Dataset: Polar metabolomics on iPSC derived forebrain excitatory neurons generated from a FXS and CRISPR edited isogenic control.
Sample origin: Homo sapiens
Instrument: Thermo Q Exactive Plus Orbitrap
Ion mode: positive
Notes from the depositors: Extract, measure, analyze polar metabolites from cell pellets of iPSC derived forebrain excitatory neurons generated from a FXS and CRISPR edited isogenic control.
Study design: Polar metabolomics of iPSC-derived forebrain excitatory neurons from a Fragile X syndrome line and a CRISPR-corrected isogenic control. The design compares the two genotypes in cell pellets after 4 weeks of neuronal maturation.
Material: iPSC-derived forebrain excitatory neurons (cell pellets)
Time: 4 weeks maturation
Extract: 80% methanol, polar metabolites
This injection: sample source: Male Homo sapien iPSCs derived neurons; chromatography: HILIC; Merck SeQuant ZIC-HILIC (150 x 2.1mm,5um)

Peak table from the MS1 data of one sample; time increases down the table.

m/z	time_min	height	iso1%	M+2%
140.021	12.37	3.2e4	-	-
128.144	12.37	3.1e4	-	-
260.011	12.37	2.6e4	-	-
176.924	12.37	2.6e4	-	-
200.201	12.37	2.6e4	-	-
167.013	12.37	2.3e4	-	-
85.051	12.37	2.1e4	-	-
146.117	12.37	2.0e4	-	-
132.102	12.39	3.9e5	-	-
237.955	12.39	3.7e4	-	-
382.853	12.39	2.6e4	-	-
160.116	12.39	2.5e4	-	-
95.061	12.42	4.3e5	-	-
83.061	12.42	2.7e5	-	-
124.112	12.42	3.4e4	-	-
208.170	12.42	3.2e4	-	-
194.137	12.42	2.7e4	-	-
325.160	12.42	2.3e4	-	-
130.086	12.44	2.9e5	-	-
96.081	12.44	2.6e5	-	-
120.091	12.44	5.2e4	-	-
223.954	12.44	5.1e4	-	-
303.921	12.46	5.6e4	-	-
222.112	12.46	4.8e4	-	-
222.920	12.46	3.1e4	-	-
398.265	12.46	2.8e4	-	-
223.119	12.46	2.2e4	-	-
227.102	12.49	4.1e4	-	-
186.912	12.49	4.0e4	-	-
96.958	12.49	2.8e4	-	-
340.884	12.51	2.1e4	-	-
201.123	12.51	2.0e4	-	-
70.066	12.54	2.3e5	-	-
198.906	12.54	3.9e4	-	-
199.015	12.54	2.9e4	-	-
183.169	12.54	2.7e4	-	-
140.997	12.54	2.5e4	-	-
203.107	12.54	2.5e4	-	-
137.059	12.56	2.6e4	-	-
182.118	12.56	2.3e4	-	-
221.186	12.58	5.9e4	-	-
387.017	12.58	3.1e4	-	-
180.138	12.58	2.4e4	-	-
160.133	12.58	2.2e4	-	-
146.980	12.61	4.9e5	-	-
157.134	12.61	2.1e5	-	-
74.095	12.61	9.5e4	-	-
286.237	12.61	3.1e4	-	-
106.052	12.61	3.1e4	-	-
137.107	12.61	2.6e4	-	-
115.123	12.63	2.5e5	-	-
137.065	12.63	1.6e5	-	-
191.077	12.63	1.1e5	-	-
212.084	12.63	8.1e4	-	-
289.053	12.63	7.2e4	-	-
381.013	12.63	3.4e4	-	-
257.153	12.63	3.1e4	-	-
235.080	12.63	2.9e4	-	-
143.118	12.63	2.8e4	-	-
179.092	12.63	2.6e4	-	-
196.133	12.63	2.3e4	-	-
194.113	12.63	2.0e4	-	-
289.041	12.66	4.7e4	-	-
140.070	12.66	3.7e4	-	-
359.204	12.66	3.2e4	-	-
197.128	12.66	3.2e4	-	-
228.170	12.66	3.0e4	-	-
365.035	12.66	3.0e4	-	-
212.109	12.66	2.9e4	-	-
105.070	12.66	2.8e4	-	-
170.129	12.66	2.5e4	-	-
192.102	12.66	2.3e4	-	-
250.051	12.68	1.2e5	-	-
147.106	12.68	4.4e4	-	-
220.169	12.68	2.3e4	-	-
247.178	12.68	2.2e4	-	-
185.128	12.68	2.1e4	-	-
168.066	12.68	2.0e4	-	-
129.102	12.71	3.1e5	-	-
265.139	12.71	6.0e4	-	-
203.184	12.71	4.2e4	-	-
173.128	12.71	3.3e4	-	-
186.112	12.71	2.9e4	-	-
365.105	12.71	2.9e4	-	-
192.106	12.71	2.6e4	-	-
135.077	12.71	2.3e4	-	-
100.112	12.73	4.3e5	-	-
304.066	12.73	3.9e5	15	-
358.200	12.73	2.5e5	-	-
286.055	12.73	1.2e5	-	-
555.146	12.73	1.1e5	-	-
258.061	12.73	1.0e5	-	-
212.106	12.73	8.4e4	-	-
665.128	12.73	7.4e4	-	-
177.102	12.73	5.2e4	-	-
468.182	12.73	5.2e4	-	-
138.077	12.73	4.0e4	-	-
401.050	12.73	3.7e4	-	-
305.018	12.73	3.6e4	-	-
210.108	12.73	3.0e4	-	-
402.995	12.73	2.6e4	-	-
160.076	12.75	2.4e5	13	-
276.071	12.75	1.3e5	-	-
360.032	12.75	7.8e4	-	-
118.082	12.75	7.5e4	-	-
212.055	12.75	6.6e4	-	-
148.110	12.75	5.1e4	-	-
687.110	12.75	5.0e4	-	-
82.066	12.75	4.8e4	-	-
388.022	12.75	4.5e4	-	-
442.023	12.75	4.1e4	-	-
320.218	12.75	3.9e4	-	-
240.050	12.75	3.4e4	-	-
311.035	12.75	3.0e4	-	-
158.137	12.75	2.9e4	-	-
191.103	12.78	2.8e5	-	-
366.040	12.78	2.0e5	-	-
464.018	12.78	6.2e4	-	-
194.045	12.78	6.0e4	-	-
267.059	12.78	4.5e4	-	-
458.000	12.78	3.7e4	-	-
74.090	12.78	2.9e4	-	-
181.097	12.78	2.5e4	-	-
96.081	12.80	2.5e5	10	-
169.095	12.80	1.5e5	-	-
94.066	12.80	1.1e5	-	-
212.085	12.80	8.7e4	-	-
254.150	12.80	5.3e4	-	-
226.086	12.80	4.0e4	-	-
385.072	12.80	3.7e4	-	-
485.999	12.80	3.5e4	-	-
779.426	12.80	3.2e4	-	-
202.108	12.80	3.0e4	-	-
180.138	12.80	2.9e4	-	-
238.180	12.80	2.8e4	-	-
278.248	12.80	2.7e4	-	-
252.159	12.80	2.5e4	-	-
164.070	12.80	2.2e4	-	-
188.107	12.80	2.1e4	-	-
714.559	12.83	6.6e4	-	-
209.075	12.83	3.0e4	-	-
387.030	12.85	3.4e4	-	-
74.091	12.85	3.1e4	-	-
81.070	12.85	3.1e4	-	-
156.150	12.85	3.0e4	-	-
261.121	12.85	2.6e4	-	-
283.036	12.87	4.5e4	-	-
340.267	12.87	3.0e4	-	-
168.077	12.87	2.9e4	-	-
316.961	12.87	2.8e4	-	-
373.321	12.87	2.3e4	-	-
165.068	12.87	2.2e4	-	-
110.072	12.90	4.8e5	-	-
184.133	12.90	3.1e4	-	-
143.048	12.90	2.7e4	-	-
241.179	12.90	2.6e4	-	-
186.149	12.90	1.9e4	-	-
188.130	12.92	4.0e4	-	-
283.165	12.92	2.8e4	-	-
340.884	12.92	2.3e4	-	-
104.037	12.92	2.1e4	-	-
138.068	12.95	9.3e4	-	-
380.858	12.95	3.4e4	-	-
160.133	12.95	2.7e4	-	-
167.107	12.95	2.7e4	-	-
200.201	12.95	2.6e4	-	-
75.103	12.95	2.3e4	-	-
132.102	12.97	4.4e5	-	-
100.112	12.97	4.2e5	-	-
118.091	12.97	6.2e4	-	-
140.070	12.97	3.3e4	-	-
118.069	12.97	2.4e4	-	-
130.032	12.97	2.3e4	-	-
83.050	13.00	2.8e4	-	-
212.164	13.00	2.3e4	-	-
70.066	13.02	2.4e5	-	-
133.097	13.02	2.6e4	-	-
123.092	13.04	2.7e4	-	-
187.108	13.04	2.2e4	-	-
153.066	13.04	2.1e4	-	-
159.100	13.07	3.1e4	-	-
373.911	13.07	2.6e4	-	-
277.967	13.07	2.0e4	-	-
114.092	13.09	5.0e5	-	-
175.107	13.09	4.5e4	-	-
201.160	13.09	3.4e4	-	-
357.933	13.09	3.4e4	-	-
316.961	13.09	3.3e4	-	-
138.103	13.09	2.9e4	-	-
117.139	13.09	2.8e4	-	-
167.081	13.09	2.7e4	-	-
124.938	13.09	2.6e4	-	-
714.725	13.09	2.4e4	-	-
251.200	13.09	2.2e4	-	-
70.066	13.12	3.0e5	-	-
262.907	13.12	1.8e5	-	-
175.111	13.12	1.3e5	-	-
382.865	13.12	4.5e4	-	-
192.102	13.12	3.2e4	-	-
238.180	13.12	2.9e4	-	-
140.070	13.12	2.7e4	-	-
106.053	13.14	2.9e4	-	-
484.975	13.14	2.6e4	-	-
130.098	13.16	2.9e5	-	-
120.091	13.16	4.0e4	-	-
129.139	13.16	3.5e4	-	-
163.098	13.16	3.1e4	-	-
186.112	13.16	3.1e4	-	-
175.044	13.16	2.8e4	-	-
118.069	13.16	2.7e4	-	-
149.013	13.16	2.3e4	-	-
114.092	13.19	4.8e5	-	-
89.079	13.19	1.8e5	-	-
317.059	13.19	9.7e4	-	-
227.102	13.19	2.8e4	-	-
222.112	13.21	4.9e4	-	-
198.104	13.21	4.2e4	-	-
238.115	13.21	3.9e4	-	-
251.160	13.21	3.5e4	-	-
140.997	13.21	2.6e4	-	-
415.024	13.21	2.0e4	-	-
158.092	13.24	3.7e5	8	-
386.206	13.24	2.9e5	17	-
219.109	13.24	2.6e5	13	-
241.179	13.24	3.4e4	-	-
148.087	13.24	2.9e4	-	-
333.024	13.24	2.8e4	-	-
131.082	13.24	2.7e4	-	-
131.129	13.24	2.4e4	-	-
104.037	13.24	2.4e4	-	-
116.002	13.24	2.3e4	-	-
74.117	13.24	2.1e4	-	-
176.116	13.26	4.1e5	7	-
219.083	13.26	1.0e5	-	-
339.041	13.26	3.8e4	-	-
204.171	13.26	3.5e4	-	-
189.123	13.26	3.3e4	-	-
138.103	13.26	2.6e4	-	-
373.321	13.26	2.2e4	-	-
197.101	13.28	4.4e5	-	-
130.098	13.28	3.6e5	7	-
175.129	13.28	8.6e4	-	-
179.090	13.28	6.0e4	-	-
295.078	13.28	4.7e4	-	-
317.047	13.28	3.3e4	-	-
120.972	13.28	2.8e4	-	-
157.108	13.31	7.7e4	-	-
179.154	13.31	6.7e4	-	-
254.092	13.31	3.8e4	-	-
137.082	13.31	3.7e4	-	-
120.056	13.31	2.8e4	-	-
86.097	13.33	4.3e5	-	-
107.061	13.33	2.8e4	-	-
178.118	13.33	2.2e4	-	-
175.125	13.36	1.5e5	-	-
118.090	13.36	5.9e4	-	-
166.097	13.36	2.7e4	-	-
164.070	13.36	2.2e4	-	-
326.280	13.36	2.1e4	-	-
100.112	13.38	4.2e5	-	-
140.070	13.38	3.0e4	-	-
203.184	13.38	2.4e4	-	-
212.164	13.38	2.3e4	-	-
119.092	13.38	2.0e4	-	-
96.081	13.41	2.6e5	-	-
229.166	13.41	5.8e4	-	-
114.103	13.41	3.8e4	-	-
229.235	13.41	2.7e4	-	-
116.073	13.41	2.3e4	-	-
81.070	13.41	2.1e4	-	-
152.057	13.41	2.1e4	-	-
83.050	13.41	2.0e4	-	-
160.097	13.43	3.5e4	-	-
458.848	13.43	3.2e4	-	-
128.143	13.43	3.0e4	-	-
373.321	13.43	2.6e4	-	-
145.985	13.48	9.1e4	-	-
164.107	13.48	2.8e4	-	-
135.076	13.48	2.6e4	-	-
283.165	13.48	2.5e4	-	-
179.118	13.48	2.3e4	-	-
124.041	13.50	9.3e4	-	-
376.848	13.50	3.9e4	-	-
120.091	13.50	3.6e4	-	-
276.975	13.50	2.9e4	-	-
134.081	13.50	2.8e4	-	-
107.049	13.50	2.1e4	-	-
147.984	13.53	4.2e4	-	-
113.091	13.53	4.0e4	-	-
105.954	13.53	2.5e4	-	-
155.982	13.53	2.3e4	-	-
105.074	13.53	2.1e4	-	-
114.092	13.55	5.1e5	-	-
100.112	13.55	4.0e5	-	-
299.949	13.55	3.1e4	-	-
118.092	13.55	2.7e4	-	-
140.070	13.55	2.5e4	-	-
509.006	13.55	2.1e4	-	-
97.992	13.57	3.0e5	-	-
284.889	13.57	4.4e4	-	-
74.103	13.57	2.8e4	-	-
149.071	13.57	2.7e4	-	-
169.097	13.57	2.6e4	-	-
172.146	13.57	2.6e4	-	-
159.100	13.57	2.5e4	-	-
123.092	13.57	2.1e4	-	-
185.128	13.60	2.5e4	-	-
113.060	13.60	2.2e4	-	-
111.044	13.62	4.3e4	-	-
130.109	13.62	2.9e4	-	-
104.037	13.62	2.5e4	-	-
84.056	13.62	2.1e4	-	-
115.054	13.62	2.1e4	-	-
114.092	13.65	4.8e5	-	-
230.125	13.65	7.7e4	-	-
118.082	13.65	6.3e4	-	-
235.913	13.65	4.7e4	-	-
212.086	13.65	4.2e4	-	-
120.091	13.65	3.7e4	-	-
160.133	13.65	2.5e4	-	-
163.098	13.65	2.3e4	-	-
70.066	13.67	2.4e5	-	-
233.915	13.67	5.4e4	-	-
358.233	13.67	3.7e4	-	-
200.201	13.67	2.6e4	-	-
285.200	13.67	2.6e4	-	-
106.052	13.67	2.3e4	-	-
85.051	13.70	2.1e4	-	-
370.233	13.70	1.9e4	-	-
382.853	13.72	2.3e4	-	-
182.118	13.72	2.2e4	-	-
126.128	13.72	2.1e4	-	-
108.056	13.72	2.0e4	-	-
88.079	13.72	1.9e4	-	-
131.118	13.74	4.4e5	-	-
103.956	13.74	5.2e4	-	-
529.985	13.74	3.2e4	-	-
97.084	13.74	2.5e4	-	-
250.093	13.74	2.0e4	-	-
118.091	13.77	6.5e4	-	-
118.083	13.77	5.6e4	-	-
222.112	13.77	2.9e4	-	-
171.157	13.77	2.6e4	-	-
156.150	13.77	2.4e4	-	-
184.133	13.77	2.0e4	-	-
325.902	13.79	2.8e4	-	-
74.101	13.79	2.6e4	-	-
142.052	13.82	2.8e4	-	-
149.013	13.82	2.3e4	-	-
74.095	13.84	8.2e4	-	-
300.891	13.84	6.7e4	-	-
97.992	13.86	3.2e5	-	-
118.082	13.86	5.5e4	-	-
83.050	13.86	2.4e4	-	-
260.011	13.86	2.2e4	-	-
238.144	13.86	2.0e4	-	-
149.023	13.89	4.1e5	-	-
354.866	13.89	3.6e4	-	-
167.107	13.89	2.6e4	-	-
341.880	13.89	2.4e4	-	-
398.830	13.89	2.3e4	-	-
138.103	13.89	2.0e4	-	-
220.169	13.89	2.0e4	-	-
124.041	13.91	9.6e4	-	-
322.965	13.91	2.4e4	-	-
84.056	13.91	2.0e4	-	-
238.180	13.91	2.0e4	-	-
209.165	13.91	1.9e4	-	-
130.032	13.91	1.9e4	-	-
303.921	13.94	5.9e4	-	-
379.915	13.94	4.7e4	-	-
129.139	13.94	3.3e4	-	-
293.945	13.94	2.4e4	-	-
75.100	13.96	4.9e5	-	-
194.137	13.96	3.0e4	-	-
380.858	13.96	2.8e4	-	-
127.123	13.96	2.8e4	-	-
275.175	13.96	2.7e4	-	-
163.098	13.96	2.6e4	-	-
188.107	13.96	2.3e4	-	-
223.119	13.96	2.2e4	-	-
74.118	13.96	2.1e4	-	-
195.968	13.96	2.1e4	-	-
324.868	13.96	2.0e4	-	-
181.097	13.96	1.9e4	-	-
322.873	13.99	3.6e4	-	-
236.995	13.99	3.4e4	-	-
100.025	13.99	3.2e4	-	-
260.997	14.01	2.2e4	-	-
205.004	14.03	4.2e4	-	-
204.007	14.03	3.6e4	-	-
241.179	14.03	3.2e4	-	-
147.065	14.03	3.0e4	-	-
174.112	14.03	2.1e4	-	-
244.902	14.03	2.1e4	-	-
70.066	14.06	2.4e5	-	-
242.907	14.06	3.1e4	-	-
251.200	14.06	3.0e4	-	-
140.997	14.06	2.8e4	-	-
277.967	14.06	2.7e4	-	-
